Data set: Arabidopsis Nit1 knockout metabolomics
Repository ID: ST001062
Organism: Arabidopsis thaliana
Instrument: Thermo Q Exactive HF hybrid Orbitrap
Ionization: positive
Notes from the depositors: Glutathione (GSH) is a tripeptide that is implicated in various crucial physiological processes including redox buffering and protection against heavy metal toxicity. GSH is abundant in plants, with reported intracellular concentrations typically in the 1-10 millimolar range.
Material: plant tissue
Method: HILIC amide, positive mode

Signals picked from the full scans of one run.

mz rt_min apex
144.9823 3.85 3.7e6
146.0636 3.86 4.8e6
353.1923 3.88 2.0e6
124.0395 3.89 5.4e6
146.0636 3.90 4.6e6
282.1551 3.90 2.7e6
303.0845 3.90 1.4e6
85.0649 3.90 1.4e6
374.1215 3.90 1.3e6
84.0445 3.90 1.2e6
118.0653 3.91 1.9e6
143.0817 3.91 9.6e5
88.0758 3.92 3.5e6
146.0636 3.93 4.6e6
425.1578 3.93 3.1e6
409.1838 3.93 1.6e6
171.0654 3.93 9.2e5
144.9823 3.94 3.8e6
106.0500 3.94 9.0e5
84.0446 4.01 1.3e6
106.0500 4.01 1.0e6
120.0657 4.02 8.0e5
148.0606 4.03 3.8e6
144.9824 4.03 3.6e6
162.0552 4.03 3.6e6
162.0551 4.06 4.9e6
362.0642 4.06 1.3e6
323.1640 4.06 1.2e6
84.0445 4.07 1.3e6
118.0653 4.08 2.4e6
162.0551 4.09 4.0e6
84.0445 4.09 1.1e6
106.0500 4.09 7.9e5
406.2078 4.10 3.2e6
427.1372 4.10 2.9e6
411.1632 4.10 1.1e6
92.0370 4.10 8.3e5
88.0758 4.12 3.8e6
170.1178 4.12 5.5e6
188.1284 4.12 2.9e6
88.0758 4.17 3.6e6
314.1813 4.17 2.9e6
61.0399 4.17 1.2e6
146.0636 4.18 3.9e6
189.1276 4.19 1.4e6
144.9823 4.21 4.5e6
146.0636 4.22 4.3e6
401.1214 4.22 3.9e6
385.1474 4.22 2.6e6
327.0481 4.22 2.4e6
306.1187 4.22 1.5e6
327.0117 4.22 1.2e6
116.0708 4.22 9.7e5
106.0500 4.22 8.7e5
280.1395 4.22 8.0e5
88.0758 4.24 3.6e6
118.0653 4.25 1.8e6
106.0500 4.25 8.2e5
380.1921 4.26 5.0e6
207.1383 4.26 2.6e6
111.0554 4.26 1.8e6
316.0668 4.26 1.2e6
104.1071 4.26 1.2e6
210.0613 4.26 8.6e5
163.0755 4.27 3.6e6
151.0756 4.28 1.2e6
236.1131 4.28 9.9e5
299.0896 4.28 8.3e5
163.0755 4.30 4.0e6
243.1230 4.30 1.0e6
225.1124 4.30 1.0e6
131.0493 4.31 2.2e6
191.1028 4.31 1.2e6
127.0391 4.32 2.6e6
144.9823 4.33 5.1e6
163.0755 4.33 4.1e6
381.0951 4.33 3.7e6
780.5542 4.33 1.9e6
379.0964 4.33 1.8e6
503.3221 4.33 1.7e6
782.5694 4.33 1.2e6
319.1293 4.33 1.0e6
391.1798 4.33 2.1e6
758.5698 4.33 1.6e6
365.1212 4.33 1.2e6
543.3147 4.33 8.8e5
103.0544 4.33 8.4e5
405.2319 4.34 9.5e5
566.1876 4.34 8.8e5
369.1913 4.34 7.9e5
118.0653 4.35 2.0e6
127.0391 4.36 2.7e6
104.1071 4.36 1.5e6
161.0599 4.36 1.5e6
211.0968 4.36 1.0e6
778.5389 4.36 9.5e5
411.1057 4.37 5.8e6
268.1395 4.37 4.6e6
404.2284 4.37 4.3e6
291.1740 4.37 2.7e6
318.1551 4.37 2.3e6
409.1839 4.37 2.0e6
395.1318 4.37 1.9e6
289.0689 4.37 1.8e6
311.0741 4.37 1.7e6
756.5545 4.37 1.6e6
290.0955 4.37 1.1e6
559.2887 4.37 1.1e6
118.0653 4.37 1.9e6
273.0948 4.40 9.2e5
359.1008 4.40 8.6e5
321.1449 4.40 1.7e6
122.0966 4.41 8.1e5
104.1071 4.42 1.8e6
146.0636 4.43 4.3e6
540.2447 4.44 4.2e6
267.1442 4.44 2.1e6
219.1018 4.44 1.5e6
227.0917 4.44 8.0e5
291.2361 4.44 3.2e6
88.0758 4.45 3.7e6
137.0590 4.45 1.4e6
286.1289 4.48 1.4e6
257.1135 4.48 1.3e6
144.0657 4.49 4.2e6
130.1592 4.49 2.9e6
61.0399 4.50 1.3e6
74.0965 4.50 1.0e6
126.0551 4.51 2.0e6
130.1592 4.53 3.6e6
538.2291 4.53 1.0e6
282.0976 4.53 7.9e5
118.0653 4.56 1.9e6
166.0726 4.58 2.2e6
92.0370 4.58 1.1e6
296.1344 4.59 5.3e6
317.0637 4.59 5.2e6
130.0500 4.59 4.8e6
146.0635 4.59 4.1e6
279.1078 4.59 1.3e6
301.0898 4.59 1.2e6
117.0548 4.59 1.1e6
280.1394 4.59 1.0e6
301.0689 4.59 9.0e5
150.0776 4.60 1.4e6
221.1210 4.60 9.2e5
158.0272 4.62 4.7e6
88.0758 4.62 3.7e6
232.1198 4.62 1.1e6
181.0531 4.62 8.8e5
267.1442 4.63 4.7e6
284.1707 4.63 4.1e6
87.0806 4.63 1.2e6
379.0963 4.64 2.2e6
162.0551 4.64 1.3e6
389.1577 4.64 7.9e5
144.9823 4.66 4.8e6
425.1214 4.66 2.5e6
319.0794 4.66 6.5e6
404.1920 4.66 3.7e6
275.0531 4.66 3.6e6
303.1055 4.66 3.0e6
259.0792 4.66 3.0e6
233.0594 4.66 2.5e6
156.1133 4.66 2.1e6
230.1392 4.66 1.7e6
230.9905 4.66 1.6e6
409.1474 4.66 1.5e6
147.0765 4.66 1.0e6
543.3147 4.66 9.7e5
217.0685 4.66 9.1e5
85.0285 4.66 8.7e5
210.0611 4.67 3.0e6
145.0497 4.67 1.3e6
180.0868 4.67 1.2e6
318.1550 4.68 8.0e5
163.0603 4.68 7.9e5
99.0442 4.69 3.5e6
278.1237 4.69 2.3e6
503.3219 4.69 1.6e6
237.0971 4.69 1.6e6
118.1226 4.69 9.5e5
299.0531 4.69 8.4e5
105.1104 4.69 2.7e6
111.0918 4.69 1.1e6
261.0972 4.69 8.1e5
88.0758 4.70 3.6e6
540.2445 4.70 2.6e6
114.0663 4.70 2.2e6
219.1017 4.70 1.2e6
637.4099 4.70 9.4e5
146.0635 4.71 4.1e6
348.2021 4.71 2.2e6
116.0791 4.71 1.4e6
92.0370 4.71 1.4e6
186.1490 4.71 1.0e6
503.2433 4.71 9.2e5
465.2636 4.71 8.6e5
377.1750 4.72 2.2e6
464.2797 4.72 1.5e6
113.1635 4.72 5.8e6
118.0820 4.72 5.5e6
378.1766 4.73 1.2e6
304.2060 4.73 1.0e6
487.2116 4.73 9.0e5
340.1694 4.74 7.9e5
117.0900 4.75 3.1e6
117.1082 4.75 1.3e6
138.1278 4.75 3.4e6
218.1034 4.75 3.0e6
142.0864 4.75 2.8e6
478.1238 4.75 2.6e6
436.1229 4.75 1.7e6
293.0991 4.75 1.4e6
308.1319 4.75 1.1e6
420.1487 4.75 9.0e5
286.1287 4.75 7.9e5
224.0920 4.76 2.4e6
306.1009 4.76 2.2e6
366.2127 4.76 1.2e6
361.1974 4.76 1.2e6
399.2170 4.76 1.2e6
83.0605 4.76 8.1e5
328.1969 4.77 8.7e5
121.0859 4.77 1.9e6
267.0979 4.77 1.5e6
200.0920 4.78 9.3e5
137.0459 4.79 1.6e6
103.0579 4.79 1.2e6
60.0810 4.80 2.1e6
321.0949 4.80 1.7e6
305.1210 4.80 1.5e6
350.1449 4.80 1.2e6
392.0746 4.81 1.7e6
425.1212 4.82 2.2e6
352.1607 4.82 1.4e6
376.1004 4.82 9.2e5
409.1472 4.82 8.5e5
103.8163 4.85 4.6e6
171.0654 4.85 9.8e5
104.6853 4.85 8.5e5
404.1919 4.85 5.6e6
103.8150 4.85 4.6e6
104.3992 4.85 4.5e6
60.0810 4.85 2.9e6
243.1837 4.86 5.9e6
105.1124 4.86 4.9e6
102.8222 4.86 4.0e6
284.1707 4.86 1.5e6
245.1807 4.86 1.4e6
416.4329 4.87 5.7e6
102.8209 4.87 4.4e6
60.0810 4.87 3.0e6
354.1763 4.87 1.3e6
104.4004 4.88 3.4e6
570.2187 4.88 1.9e6
416.4232 4.89 2.9e6
416.4426 4.89 2.9e6
105.4165 4.90 4.3e6
373.1285 4.90 3.1e6
108.1320 4.90 2.7e6
267.1442 4.90 1.3e6
104.1273 4.90 7.0e6
720.5541 4.90 2.2e6
104.1158 4.91 4.6e6
104.0944 4.91 2.1e6
103.5335 4.91 9.8e5
141.0006 4.92 2.1e6
86.0965 4.92 1.5e6
232.1198 4.92 1.3e6
105.0050 4.92 9.4e5
433.1133 4.93 6.3e6
371.1453 4.93 5.5e6
392.0748 4.93 2.9e6
286.0924 4.93 1.9e6
177.0661 4.93 1.5e6
146.0602 4.93 1.4e6
287.0556 4.93 1.3e6
376.1008 4.93 1.1e6
721.5570 4.93 1.1e6
231.1341 4.93 9.7e5
326.1239 4.93 9.7e5
192.0657 4.94 3.2e6
176.1105 4.94 1.7e6
600.2292 4.94 1.6e6
207.1052 4.94 1.2e6
100.1122 4.95 2.3e6
156.1134 4.95 1.1e6
141.0659 4.96 6.2e6
122.0965 4.96 8.7e5
188.1283 4.96 8.4e5
170.1178 4.97 1.7e6
516.1801 4.97 9.3e5
111.0552 4.97 8.4e5
124.1121 4.97 2.8e6
204.0878 4.97 1.8e6
153.1275 4.97 1.8e6
282.1553 4.97 1.1e6
464.1079 4.97 8.7e5
481.1348 4.98 1.5e6
105.4171 5.00 3.7e6
207.2070 5.00 3.3e6
218.1035 5.00 3.1e6
103.2204 5.00 9.2e5
138.1278 5.01 3.2e6
270.2026 5.01 9.2e5
478.1242 5.02 2.3e6
104.1277 5.04 3.2e6
314.1811 5.04 1.2e6
77.0389 5.04 1.0e6
373.1284 5.05 4.5e6
103.8157 5.05 2.5e6
570.2184 5.05 2.1e6
85.0761 5.05 1.3e6
355.1181 5.05 1.2e6
474.2337 5.06 1.5e6
600.2292 5.06 1.3e6
495.1631 5.06 9.6e5
364.1718 5.07 5.2e6
393.1347 5.07 3.8e6
399.2165 5.07 3.5e6
377.1608 5.07 2.8e6
400.2367 5.07 1.8e6
661.2434 5.07 1.6e6
102.8222 5.07 1.3e6
92.0369 5.07 9.4e5
106.0500 5.07 9.2e5
61.0399 5.07 1.0e6
111.0917 5.08 1.3e6
466.2189 5.09 6.9e6
85.0762 5.09 2.0e6
104.1271 5.09 1.5e6
449.1921 5.09 1.4e6
501.2633 5.09 1.3e6
154.0725 5.09 8.7e5
175.1153 5.10 2.4e6
516.1805 5.10 2.0e6
434.1168 5.10 8.1e5
142.0977 5.10 2.2e6
70.0653 5.11 5.7e6
116.0707 5.11 4.8e6
72.0809 5.11 1.0e6
140.0707 5.12 4.8e6
176.1106 5.12 3.9e6
433.1133 5.12 2.9e6
639.2614 5.12 1.3e6
124.0871 5.12 1.1e6
83.0605 5.12 9.6e5
378.1877 5.12 8.2e5
196.0463 5.12 2.7e6
116.0708 5.13 4.9e6
146.9805 5.13 1.5e6
291.1819 5.13 8.4e5
204.0875 5.15 1.6e6
464.1085 5.15 1.0e6
124.1123 5.15 2.3e6
481.1349 5.15 2.1e6
117.0574 5.16 2.0e6
249.1159 5.16 1.1e6
353.1713 5.16 1.1e6
100.0760 5.18 7.1e6
144.9823 5.18 3.6e6
293.1169 5.18 3.1e6
301.1398 5.18 1.3e6
302.1238 5.19 4.5e6
326.1238 5.19 1.1e6
170.1177 5.20 2.1e6
506.1662 5.20 1.8e6
212.1131 5.20 1.4e6
188.1283 5.20 1.2e6
163.0604 5.21 1.0e6
457.2072 5.21 1.9e6
191.1432 5.21 1.9e6
284.1343 5.21 1.5e6
209.1539 5.21 1.3e6
133.1013 5.21 1.2e6
474.2339 5.21 1.1e6
420.2233 5.21 1.0e6
252.0903 5.23 1.5e6
213.0365 5.24 4.4e6
105.1105 5.24 3.6e6
162.0551 5.24 3.4e6
520.3403 5.24 3.4e6
255.0880 5.24 9.1e5
525.3641 5.24 8.4e5
289.0921 5.24 4.3e6
73.0649 5.24 2.0e6
417.1410 5.24 1.2e6
314.1812 5.24 1.0e6
111.0442 5.24 8.6e5
127.0391 5.25 2.5e6
166.0725 5.25 2.0e6
145.0497 5.25 1.3e6
85.0285 5.25 1.2e6
278.0696 5.25 9.7e5
437.0785 5.25 9.5e5
513.1337 5.27 3.7e6
96.0445 5.27 2.1e6
205.0433 5.27 7.1e6
479.0794 5.27 6.2e6
